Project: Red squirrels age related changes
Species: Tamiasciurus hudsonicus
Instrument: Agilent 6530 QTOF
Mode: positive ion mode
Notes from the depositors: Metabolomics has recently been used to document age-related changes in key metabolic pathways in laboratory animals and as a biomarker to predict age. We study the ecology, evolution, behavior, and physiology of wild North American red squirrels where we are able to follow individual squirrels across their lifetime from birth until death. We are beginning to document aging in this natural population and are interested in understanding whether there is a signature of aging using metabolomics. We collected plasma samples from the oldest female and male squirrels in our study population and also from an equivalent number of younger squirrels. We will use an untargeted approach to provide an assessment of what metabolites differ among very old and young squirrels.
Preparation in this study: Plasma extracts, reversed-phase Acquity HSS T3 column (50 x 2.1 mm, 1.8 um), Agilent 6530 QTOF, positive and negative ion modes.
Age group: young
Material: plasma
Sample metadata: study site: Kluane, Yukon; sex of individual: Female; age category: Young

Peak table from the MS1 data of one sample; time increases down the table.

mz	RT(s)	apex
114.063	65	2.4e3
404.177	65	5.3e3
125.023	66	1.2e4
147.006	66	4.1e3
197.988	66	3.6e3
122.029	67	3.6e3
143.034	68	3.4e3
140.040	68	8.1e3
202.110	68	2.7e3
139.052	71	1.5e4
101.024	71	4.5e3
166.065	73	4.3e3
152.034	73	1.4e4
84.046	73	6.3e3
276.101	74	6.1e3
107.072	74	3.9e3
290.137	75	3.2e3
116.069	75	2.7e3
182.986	75	2.4e3
192.072	76	2.5e3
114.057	77	2.9e3
125.021	78	1.0e4
88.040	78	9.1e3
204.130	78	7.2e3
197.988	78	4.3e3
147.003	78	2.8e3
140.067	79	2.7e3
229.155	79	8.0e3
123.044	80	6.3e3
270.092	80	2.9e3
307.046	81	7.2e3
119.050	81	3.7e3
450.161	81	2.7e3
248.149	81	2.4e3
147.076	81	5.6e3
158.003	81	2.6e3
125.987	82	5.9e3
141.959	82	9.7e3
167.081	82	5.4e3
233.011	82	4.5e3
188.128	82	4.1e3
182.984	82	2.5e3
84.961	82	2.4e3
113.035	83	9.1e3
245.077	83	3.8e3
267.059	83	5.5e3
172.979	83	4.1e3
221.092	84	2.4e3
124.030	86	3.0e3
189.008	86	2.7e3
127.037	87	9.9e3
149.019	87	2.9e3
247.050	87	2.9e3
233.060	88	3.9e3
142.943	88	3.0e3
263.021	88	2.4e3
233.062	88	3.8e3
69.070	89	7.1e3
200.000	89	2.4e3
171.062	89	2.3e3
176.067	92	5.4e3
351.098	92	2.7e3
164.920	92	2.3e3
142.941	92	3.3e3
432.237	92	3.1e3
285.178	93	2.5e3
176.123	93	2.5e3
183.077	95	2.6e3
292.073	96	5.2e3
307.045	96	1.3e4
88.103	97	2.5e3
278.125	98	4.8e3
137.150	98	2.8e3
144.102	98	8.1e3
189.076	101	2.9e3
211.060	101	2.9e3
185.042	101	2.3e3
194.117	102	3.3e3
215.029	103	3.0e3
203.060	103	4.5e3
105.528	103	4.2e3
126.042	103	3.3e3
160.077	103	3.3e3
222.081	103	3.2e3
150.052	103	2.9e3
130.070	104	6.2e3
175.048	104	1.2e4
147.077	105	2.5e3
160.077	108	4.7e3
186.111	108	3.7e3
445.184	108	7.6e3
177.102	108	3.5e3
268.105	109	1.2e4
221.092	110	5.2e3
154.063	110	7.3e3
136.042	110	4.7e3
443.129	110	3.9e3
294.155	112	4.9e3
284.099	112	1.2e4
152.058	112	6.8e3
154.068	114	3.5e3
211.087	114	2.9e3
203.054	119	3.9e3
61.040	120	3.5e3
262.165	121	1.2e4
168.064	121	2.5e3
212.092	123	4.9e3
174.112	124	2.5e3
158.003	126	4.2e3
144.065	126	5.1e3
139.037	127	5.0e3
99.044	128	2.4e3
169.048	128	1.2e4
147.074	128	2.4e3
94.065	133	3.8e3
126.974	134	3.1e3
97.969	134	2.9e3
231.073	134	2.8e3
136.075	134	4.0e3
163.087	134	2.8e3
289.090	135	5.4e3
322.124	138	3.8e3
101.060	138	3.4e3
153.064	138	2.5e3
151.096	139	6.0e3
367.151	139	2.6e3
110.009	140	2.4e3
84.960	144	5.5e3
247.129	144	3.4e3
172.977	146	7.8e3
279.101	146	2.5e3
125.986	146	1.5e4
182.985	146	4.6e3
194.117	146	2.8e3
125.953	149	1.4e4
86.067	149	3.2e3
118.053	150	4.3e3
374.095	150	4.8e3
174.076	151	2.3e3
132.067	152	5.7e3
247.093	152	3.8e3
100.081	154	1.0e4
534.165	154	3.0e3
103.023	154	7.2e3
331.132	154	2.7e3
210.015	155	3.7e3
148.043	155	3.1e3
107.017	155	2.3e3
298.079	155	3.2e3
239.048	156	5.1e3
157.968	156	2.7e3
142.962	160	2.4e3
221.090	161	3.1e3
118.086	161	4.9e3
97.966	161	2.8e3
223.085	161	2.5e3
86.096	162	3.1e3
122.056	162	2.9e3
221.092	163	2.6e3
126.973	164	2.8e3
202.142	164	6.7e3
202.144	165	6.5e3
132.101	165	5.4e3
230.096	165	3.9e3
203.076	165	3.9e3
366.125	170	4.4e3
227.067	172	2.5e3
61.040	172	2.4e3
250.094	172	2.8e3
225.044	173	7.4e3
242.070	173	4.0e3
135.013	173	3.8e3
194.117	173	2.5e3
132.001	173	2.4e3
207.032	174	3.9e3
199.106	175	2.9e3
158.003	176	4.4e3
174.053	177	3.5e3
134.057	178	4.0e3
207.087	179	2.5e3
185.078	180	6.5e3
127.075	180	2.6e3
182.080	181	2.5e3
180.064	182	3.3e3
158.081	182	2.3e3
141.052	184	4.6e3
188.128	185	1.4e4
100.112	185	1.0e4
142.965	189	2.9e3
171.063	191	4.8e3
923.013	199	2.4e3
97.969	201	3.2e3
129.537	203	3.1e3
194.110	203	2.6e3
150.052	204	2.6e3
110.009	209	3.1e3
261.102	210	3.8e3
126.975	211	3.3e3
157.083	212	1.3e4
100.112	213	2.7e3
146.117	213	7.0e3
170.055	216	6.0e3
255.134	216	2.3e3
113.523	217	4.7e3
331.071	217	2.8e3
217.027	217	2.7e3
101.060	217	1.3e4
237.122	217	2.5e3
232.003	217	2.4e3
242.011	218	4.1e3
185.013	218	4.7e3
83.050	218	3.0e3
195.122	219	3.5e3
217.105	220	1.2e4
399.213	220	3.0e3
389.103	220	2.4e3
171.057	220	2.3e3
130.064	220	8.6e3
161.085	220	7.6e3
144.079	220	7.4e3
431.168	220	5.2e3
243.053	220	4.3e3
217.030	220	2.3e3
413.178	221	1.4e4
147.063	221	1.3e4
132.083	221	1.1e4
143.071	221	6.3e3
133.079	221	5.1e3
118.075	221	4.2e3
145.079	221	3.5e3
131.065	221	3.4e3
197.129	221	3.4e3
653.218	221	2.5e3
209.096	221	1.0e4
160.091	221	3.4e3
384.115	225	4.3e3
312.130	225	3.4e3
363.200	227	3.4e3
118.086	228	4.2e3
304.175	229	6.3e3
197.127	232	3.0e3
132.101	232	3.3e3
59.050	233	3.0e3
153.054	234	2.4e3
270.098	234	2.6e3
188.124	235	3.3e3
136.062	238	2.8e3
83.050	241	5.6e3
180.063	242	1.1e4
158.082	242	9.9e3
309.078	245	3.1e3
214.052	250	4.3e3
192.070	251	3.7e3
181.083	251	4.7e3
60.081	252	2.9e3
187.094	254	2.7e3
236.128	256	7.7e3
139.072	259	4.0e3
182.985	259	5.0e3
167.014	261	2.4e3
220.119	262	3.6e3
182.079	262	3.2e3
189.019	264	3.9e3
196.096	264	6.2e3
160.096	264	2.8e3
211.059	265	3.2e3
157.084	267	9.7e3
135.101	268	2.9e3
175.036	269	3.1e3
226.017	269	3.0e3
210.044	270	4.7e3
225.103	271	7.9e3
175.033	271	3.3e3
223.064	273	7.4e3
245.046	274	1.4e4
298.097	274	1.0e4
116.029	276	2.9e3
158.999	276	2.4e3
248.118	281	7.3e3
151.072	281	3.3e3
126.976	282	3.7e3
261.145	282	1.4e4
155.070	285	3.2e3
142.965	287	2.7e3
97.969	288	3.0e3
153.053	290	2.9e3
175.034	292	3.9e3
242.062	293	2.7e3
257.036	293	2.3e3
267.044	293	2.9e3
233.062	293	2.3e3
226.107	294	5.9e3
210.045	294	5.4e3
242.060	294	2.8e3
581.257	295	2.3e3
105.034	296	1.4e4
226.016	296	4.5e3
261.131	297	1.1e4
239.060	297	5.8e3
239.147	297	3.7e3
256.084	298	3.7e3
130.159	298	3.2e3
213.074	299	6.2e3
173.079	299	3.1e3
366.126	300	3.8e3
183.099	302	2.5e3
126.978	302	3.0e3
229.065	303	2.5e3
172.977	305	9.0e3
275.139	308	8.2e3
158.999	308	2.3e3
295.130	311	3.8e3
134.040	314	2.5e3
771.249	314	2.7e3
259.086	316	6.5e3
167.013	316	2.5e3
110.009	317	3.3e3
158.003	318	4.1e3
238.107	319	2.8e3
126.978	321	3.6e3
158.011	324	3.3e3
182.994	325	4.3e3
93.055	328	1.1e4
274.084	328	4.6e3
273.075	328	3.9e3
65.047	328	2.8e3
206.058	329	4.6e3
211.103	333	2.5e3
159.006	334	2.4e3
194.126	334	2.3e3
142.974	335	2.9e3
97.977	337	3.0e3
126.985	339	3.4e3
69.074	339	3.1e3
155.073	340	7.1e3
61.011	340	3.4e3
115.080	340	4.6e3
216.065	346	8.6e3
194.085	346	1.3e4
76.042	346	4.0e3
118.087	347	3.7e3
252.089	350	3.8e3
143.070	352	2.5e3
183.065	353	9.0e3
125.060	353	2.6e3
257.101	364	1.1e4
217.108	364	3.4e3
305.158	367	1.2e4
283.176	367	4.6e3
183.080	369	2.4e3
194.118	370	2.3e3
211.097	373	3.1e3
142.966	384	3.2e3
153.057	385	2.6e3
233.094	387	5.4e3
203.139	387	5.3e3
149.004	387	2.4e3
345.134	389	2.5e3
385.128	390	6.9e3
114.128	390	5.1e3
380.172	390	4.6e3
317.140	390	3.3e3
171.100	391	2.6e3
327.123	391	2.5e3
209.081	393	2.9e3
158.006	396	4.0e3
273.086	396	3.9e3
233.093	397	4.9e3
107.046	400	2.9e3
189.053	401	2.8e3
369.132	405	6.9e3
285.150	405	2.6e3
311.130	405	2.5e3
329.140	405	5.4e3
364.177	405	4.6e3
283.136	405	3.0e3
83.050	408	2.6e3
139.112	408	1.3e4
183.064	414	8.4e3
143.071	415	3.4e3
143.068	415	3.4e3
273.181	416	2.4e3
255.128	419	6.3e3
174.112	419	2.8e3
128.106	419	2.3e3
196.095	420	3.3e3
216.064	422	2.6e3
215.135	428	4.2e3
344.229	430	6.6e3
327.203	430	6.3e3
195.064	430	2.7e3
297.139	431	6.9e3
116.030	431	3.3e3
923.012	437	2.6e3
922.010	440	1.0e4
132.102	440	4.2e3
174.113	441	1.4e4
128.107	441	6.6e3
156.103	441	4.1e3
86.097	441	2.4e3
